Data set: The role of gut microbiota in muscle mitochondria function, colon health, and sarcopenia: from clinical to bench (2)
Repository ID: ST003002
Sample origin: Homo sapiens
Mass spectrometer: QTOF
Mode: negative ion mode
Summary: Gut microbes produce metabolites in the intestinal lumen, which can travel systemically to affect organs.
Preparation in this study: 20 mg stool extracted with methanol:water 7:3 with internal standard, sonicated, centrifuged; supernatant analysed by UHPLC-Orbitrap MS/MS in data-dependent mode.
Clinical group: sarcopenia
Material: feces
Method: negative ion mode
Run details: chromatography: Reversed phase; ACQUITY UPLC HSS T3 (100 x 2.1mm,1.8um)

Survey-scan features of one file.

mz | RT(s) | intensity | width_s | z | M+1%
324.015 | 245 | 4.5e2 | 3 | - | -
365.113 | 245 | 4.4e2 | 3 | - | -
435.082 | 245 | 3.7e2 | 2 | - | -
361.082 | 245 | 3.4e2 | 3 | - | -
409.140 | 245 | 3.2e2 | 2 | - | -
286.070 | 245 | 3.1e2 | 2 | - | -
394.105 | 245 | 3.0e2 | 2 | - | -
239.129 | 245 | 1.5e3 | 4 | - | -
125.874 | 245 | 1.1e3 | 6 | - | -
330.928 | 245 | 9.5e2 | 3 | - | -
186.056 | 245 | 6.6e2 | 3 | - | -
289.044 | 245 | 5.7e2 | 3 | - | -
507.221 | 245 | 4.8e2 | 2 | - | -
380.902 | 245 | 4.7e2 | 3 | - | -
162.056 | 245 | 2.9e2 | 2 | - | -
568.171 | 245 | 2.9e2 | 2 | - | -
131.038 | 246 | 4.1e2 | 3 | - | -
78.960 | 246 | 3.2e2 | 3 | - | -
567.313 | 246 | 6.5e2 | 3 | - | -
223.097 | 246 | 4.6e2 | 3 | - | -
466.088 | 246 | 2.7e2 | 3 | - | -
245.139 | 247 | 5.3e2 | 2 | - | -
607.165 | 247 | 4.6e2 | 3 | - | -
983.991 | 247 | 3.1e2 | 4 | - | -
259.049 | 247 | 6.9e2 | 3 | - | -
183.064 | 247 | 5.7e2 | 2 | - | -
473.275 | 247 | 5.4e2 | 4 | - | -
136.077 | 247 | 5.1e2 | 4 | - | -
275.143 | 248 | 3.7e2 | 5 | - | -
317.149 | 248 | 2.7e2 | 3 | - | -
259.145 | 248 | 8.5e2 | 5 | - | -
303.134 | 248 | 7.1e2 | 5 | - | -
512.267 | 248 | 5.1e2 | 3 | - | -
119.052 | 248 | 5.0e2 | 6 | - | -
187.098 | 248 | 4.7e2 | 17 | - | -
371.137 | 248 | 4.0e2 | 5 | - | -
189.858 | 248 | 3.6e2 | 4 | - | -
229.144 | 248 | 3.0e2 | 4 | - | -
335.161 | 249 | 1.4e3 | 5 | - | -
431.174 | 249 | 6.7e2 | 3 | - | -
245.895 | 249 | 3.4e2 | 5 | - | -
514.892 | 249 | 2.8e2 | 9 | - | -
217.864 | 249 | 2.5e2 | 4 | - | -
291.127 | 250 | 7.1e2 | 4 | - | -
289.165 | 250 | 4.9e2 | 3 | - | -
201.834 | 250 | 9.0e2 | 37 | - | -
426.169 | 251 | 5.9e2 | 6 | - | -
166.866 | 251 | 4.4e2 | 36 | - | -
287.150 | 251 | 3.1e2 | 2 | - | -
194.956 | 251 | 2.9e2 | 5 | - | -
223.842 | 252 | 7.3e2 | 13 | - | -
485.108 | 252 | 4.7e2 | 3 | - | -
213.113 | 252 | 4.5e2 | 58 | - | -
165.913 | 252 | 4.0e2 | 24 | - | -
305.150 | 252 | 1.5e3 | 3 | - | -
201.889 | 252 | 5.1e2 | 35 | - | -
168.887 | 252 | 4.6e2 | 21 | - | -
119.947 | 252 | 4.3e2 | 33 | - | -
136.076 | 252 | 4.0e2 | 2 | - | -
203.886 | 252 | 3.8e2 | 6 | - | -
399.148 | 253 | 7.3e2 | 3 | - | -
222.834 | 253 | 5.1e2 | 5 | - | -
122.894 | 253 | 4.7e2 | 30 | - | -
535.374 | 253 | 6.4e2 | 3 | - | -
983.989 | 253 | 3.2e2 | 2 | - | -
138.020 | 254 | 1.0e3 | 4 | - | -
203.832 | 255 | 6.3e2 | 37 | - | -
271.153 | 255 | 3.4e2 | 2 | - | -
195.933 | 255 | 6.3e2 | 37 | - | -
563.154 | 255 | 6.0e2 | 3 | - | -
447.204 | 255 | 5.2e2 | 4 | - | -
103.920 | 255 | 3.8e2 | 25 | - | -
259.049 | 256 | 7.7e2 | 3 | - | -
199.097 | 256 | 3.3e2 | 21 | - | -
253.827 | 256 | 3.1e2 | 27 | - | -
271.191 | 256 | 1.3e3 | 3 | - | -
291.902 | 256 | 1.2e3 | 4 | - | -
183.064 | 256 | 6.8e2 | 3 | - | -
313.949 | 256 | 5.8e2 | 2 | - | -
262.024 | 256 | 5.3e2 | 2 | - | -
263.899 | 256 | 4.0e2 | 2 | - | -
345.226 | 256 | 3.9e2 | 2 | - | -
189.858 | 256 | 3.4e2 | 5 | - | -
201.025 | 256 | 3.2e2 | 4 | - | -
59.015 | 257 | 7.9e2 | 21 | - | -
310.129 | 257 | 3.5e2 | 2 | - | -
254.948 | 257 | 3.2e2 | 6 | - | -
385.168 | 257 | 1.1e3 | 4 | - | -
149.010 | 257 | 6.2e2 | 3 | - | -
273.043 | 258 | 9.9e2 | 4 | - | -
599.259 | 258 | 3.2e2 | 2 | - | -
563.379 | 258 | 3.0e2 | 2 | - | -
451.160 | 258 | 6.3e2 | 3 | - | -
275.141 | 258 | 5.7e2 | 5 | - | -
319.129 | 259 | 7.1e2 | 7 | - | -
243.124 | 259 | 1.3e3 | 5 | - | -
170.884 | 259 | 5.0e2 | 27 | - | -
262.069 | 259 | 3.9e2 | 3 | - | -
325.913 | 259 | 3.3e2 | 3 | - | -
164.066 | 260 | 1.0e3 | 3 | - | -
